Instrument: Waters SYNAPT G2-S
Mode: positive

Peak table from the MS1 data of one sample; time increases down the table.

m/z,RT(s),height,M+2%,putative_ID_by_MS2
697.4298,525,6.8e3,-,
698.4391,525,5.5e3,-,
131.1067,525,3.9e3,-,
288.1907,525,3.7e3,-,
266.1778,525,3.5e3,-,
786.4918,525,3.2e3,-,
756.4765,525,3.0e3,-,
235.1532,525,2.9e3,-,
665.4220,528,1.4e5,-,
548.3499,528,1.0e5,-,
760.4814,528,4.7e4,-,
782.4952,528,4.0e4,-,
662.9435,528,3.8e4,-,
592.6999,528,2.0e4,-,
780.0151,528,1.4e4,-,
159.1379,528,9.1e3,-,
656.4059,528,8.3e3,-,
652.3986,528,7.9e3,-,
813.5082,528,7.9e3,-,
496.3379,534,6.7e6,-,LPC 16:0; C24H50NO7P [M+H]+
518.3186,534,9.2e5,-,C24H50NNaO7P+
478.3266,534,2.1e5,-,
184.0730,534,1.1e5,-,C5H15NO4P+
643.4093,534,8.7e4,-,
104.1071,534,8.2e4,-,
738.4687,534,4.1e4,-,
833.5287,534,1.6e4,-,
736.4931,534,1.5e4,-,
727.9886,534,1.4e4,-,
599.3834,537,1.4e5,-,
621.3962,537,1.0e5,-,
694.4429,537,9.6e4,-,
716.4558,537,7.2e4,-,
526.3367,537,6.3e4,-,
596.9053,537,3.3e4,-,
789.5030,537,3.3e4,-,
691.9639,537,3.3e4,-,
607.3702,537,2.6e4,-,
811.5159,537,2.5e4,-,
612.0467,537,1.6e4,-,
702.9315,537,1.5e4,-,
317.2089,537,1.3e4,-,
725.4449,537,1.2e4,-,
706.4713,537,1.1e4,-,
797.4908,537,1.0e4,-,
627.0556,537,9.4e3,-,
713.4413,537,8.1e3,-,
809.5332,537,7.5e3,-,
819.5062,537,7.1e3,-,
675.4161,537,5.9e3,-,
522.3529,542,3.0e6,-,LPC 18:1; C26H52NO7P [M+H]+
544.3344,542,3.7e5,-,C26H52NNaO7P+
672.4300,542,8.7e4,-,
577.3705,542,7.5e4,-,
767.4900,542,4.4e4,-,
563.3461,542,1.9e4,-,
765.0103,542,1.8e4,-,
646.4032,542,7.5e3,-,
103.0755,542,4.0e3,-,
628.4042,546,8.8e4,-,
650.4174,546,8.8e4,-,
723.4629,546,6.3e4,-,
745.4761,546,4.7e4,-,
647.9390,546,2.9e4,-,
720.9850,546,2.3e4,-,
742.9972,546,2.0e4,-,
626.4279,546,1.7e4,-,
556.3608,546,1.6e4,-,
731.4516,546,1.5e4,-,
712.4664,546,1.1e4,-,
631.3932,546,1.1e4,-,
735.4958,546,1.1e4,-,
593.3653,546,9.1e3,-,
771.4819,550,1.1e5,14,
701.4503,550,6.4e4,-,
766.5248,550,2.9e4,-,
698.9723,550,2.5e4,-,
796.5109,550,2.5e4,-,
818.5229,550,1.9e4,-,
793.5209,550,1.2e4,-,
710.4378,550,1.0e4,-,
666.4134,550,6.9e3,-,
683.4307,555,1.5e6,7,
655.3785,555,6.2e5,-,
727.4563,555,4.7e5,9,
596.3820,555,4.3e5,-,
743.4301,555,1.5e5,-,
722.5005,555,1.1e5,-,
705.4735,555,5.3e4,-,
679.4380,555,3.9e4,-,
662.4494,555,2.3e4,-,
774.4958,555,2.2e4,-,
687.4257,555,1.3e4,-,
177.1119,555,8.9e3,-,
768.5445,555,5.8e3,-,
507.3266,559,1.7e6,-,
551.3528,559,9.7e5,-,
574.4282,559,1.6e5,-,
567.3264,559,1.6e5,-,
546.3971,559,1.5e5,-,
